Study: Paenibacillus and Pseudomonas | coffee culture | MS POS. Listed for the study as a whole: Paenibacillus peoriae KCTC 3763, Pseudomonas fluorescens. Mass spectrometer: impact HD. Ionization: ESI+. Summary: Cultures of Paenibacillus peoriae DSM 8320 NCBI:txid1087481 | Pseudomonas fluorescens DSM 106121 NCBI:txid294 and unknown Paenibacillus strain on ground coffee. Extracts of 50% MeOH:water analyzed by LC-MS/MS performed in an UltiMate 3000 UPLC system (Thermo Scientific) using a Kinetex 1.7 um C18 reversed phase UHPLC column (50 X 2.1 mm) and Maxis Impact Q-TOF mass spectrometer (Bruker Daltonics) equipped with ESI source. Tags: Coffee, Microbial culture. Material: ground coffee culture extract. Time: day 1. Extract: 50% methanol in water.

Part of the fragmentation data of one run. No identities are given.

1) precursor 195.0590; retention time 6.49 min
83.0116   6
110.0284   23
123.0024   12
138.0289   100
139.0320   5
195.0589   29

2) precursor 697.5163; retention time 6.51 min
84.0317   15
95.9965   3
195.0578   8
209.9165   3
554.4017   3
570.4498   7
634.4783   8
635.4866   3
652.4922   4
679.5109   49
680.4987   25
681.5096   12
694.4557   4
697.5200   100

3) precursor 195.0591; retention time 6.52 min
83.0114   5
110.0280   24
123.0023   12
138.0287   100
139.0315   6
195.0587   31

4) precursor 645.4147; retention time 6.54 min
173.0461   2
176.0372   3
195.0605   3
223.0736   1
302.1210   1
320.1479   1
337.0923   2
493.3806   4
494.3822   1
568.3246   1
586.4532   1
596.4569   4
642.4531   2
643.3896   2
645.4138   100

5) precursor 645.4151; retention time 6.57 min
176.0374   1
195.0613   1
262.1190   1
280.1324   1
293.1423   1
474.2781   1
493.3786   1
586.4061   1
596.4646   1
642.4412   1
642.4797   1
643.4379   1
643.4843   1
645.4144   100

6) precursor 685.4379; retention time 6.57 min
195.0600   2
255.0995   1
378.1921   1
493.3797   2
519.2525   3
520.2644   2
601.4805   2
682.4908   2
683.4757   2
685.4399   100

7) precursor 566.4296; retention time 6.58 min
95.9990   29
123.0751   5
135.0456   6
145.0284   30
160.0415   100
161.0445   10
177.0696   17
179.0400   6
184.8579   12
195.0612   17
197.0512   19
211.0705   5
318.9020   6
454.3646   7
471.3879   23
497.2676   7
563.3577   37
564.3571   13

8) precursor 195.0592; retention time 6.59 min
83.0115   6
110.0282   23
123.0023   13
138.0286   100
139.0317   6
195.0589   29

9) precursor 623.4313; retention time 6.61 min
117.0282   10
265.0987   14
265.1349   9
291.9206   7
293.1344   35
294.1392   10
295.1508   8
311.1492   10
331.9394   12
351.9432   10
393.9620   17
413.9650   24
415.9665   9
455.9782   20
475.9891   27
477.9807   37
540.0029   100
541.0027   13
558.0151   43
620.4053   9
621.4207   7
621.4594   8

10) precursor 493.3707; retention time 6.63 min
95.0416   5
122.9969   4
160.0411   6
184.8614   10
210.0257   9
329.2318   4
418.1785   4
429.3204   4
491.2029   5
491.2703   8
493.3701   100

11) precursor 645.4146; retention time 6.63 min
184.8579   3
195.0602   3
197.0505   3
474.2744   3
478.3186   3
586.4001   2
642.4254   6
643.4460   4
643.5907   2
645.4135   100

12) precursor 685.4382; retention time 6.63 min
184.8599   2
186.9649   2
196.0645   1
341.1933   2
377.1602   1
519.2613   6
682.5146   2
683.4439   2
683.4915   3
685.4379   100
